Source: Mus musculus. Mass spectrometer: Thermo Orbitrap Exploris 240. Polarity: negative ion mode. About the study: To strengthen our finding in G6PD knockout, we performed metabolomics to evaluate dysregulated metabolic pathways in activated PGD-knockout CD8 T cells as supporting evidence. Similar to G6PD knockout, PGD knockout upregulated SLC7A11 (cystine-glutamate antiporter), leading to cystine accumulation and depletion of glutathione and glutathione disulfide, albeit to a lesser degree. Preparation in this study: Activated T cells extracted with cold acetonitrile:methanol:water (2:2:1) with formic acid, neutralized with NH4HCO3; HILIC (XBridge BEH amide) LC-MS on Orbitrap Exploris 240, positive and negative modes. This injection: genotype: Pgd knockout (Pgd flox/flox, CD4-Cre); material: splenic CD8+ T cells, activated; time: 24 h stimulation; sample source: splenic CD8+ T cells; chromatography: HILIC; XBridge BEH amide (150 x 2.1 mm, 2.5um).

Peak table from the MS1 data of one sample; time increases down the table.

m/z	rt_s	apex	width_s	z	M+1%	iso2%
74.025	170	5.8e4	4	-	-	-
465.144	170	5.8e4	4	-	-	-
201.103	170	5.8e4	5	-	-	-
312.291	170	5.5e4	5	-	-	-
296.296	170	4.9e4	10	-	-	-
284.260	170	3.7e4	5	-	-	-
582.342	171	7.0e5	4	1	28	-
509.146	171	6.1e5	6	2	58	-
554.347	171	3.7e5	5	1	23	-
582.378	171	3.4e5	5	1	27	-
480.309	171	2.8e5	4	1	22	-
409.235	171	2.6e5	5	1	22	-
570.342	171	2.4e5	5	1	28	-
435.251	171	2.3e5	5	-	-	-
452.277	171	1.5e5	4	-	-	-
598.373	171	1.5e5	4	1	38	-
437.266	171	1.5e5	4	-	-	-
580.363	171	1.4e5	4	-	-	-
604.327	171	1.4e5	4	-	-	-
676.196	171	1.3e5	5	2	75	-
596.678	171	1.0e5	4	2	87	-
840.541	171	1.0e5	5	1	46	-
860.265	171	9.6e4	3	1	40	-
436.283	171	9.4e4	4	-	-	-
457.235	171	9.2e4	5	-	-	-
547.283	171	9.0e4	5	-	-	-
478.294	171	8.8e4	4	-	-	-
596.357	171	8.4e4	3	-	-	-
540.331	171	8.0e4	5	-	-	-
166.984	171	7.4e4	43	-	-	-
568.363	171	7.4e4	4	-	-	-
632.359	171	6.8e4	4	-	-	-
158.082	171	5.9e4	4	-	-	-
630.343	171	5.5e4	4	-	-	-
580.326	171	5.4e4	4	-	-	-
433.235	171	4.9e4	5	-	-	-
89.941	171	3.9e4	9	-	-	-
842.556	172	5.9e5	13	1	54	26
868.572	172	3.1e5	12	1	53	-
792.540	172	2.5e5	16	1	38	-
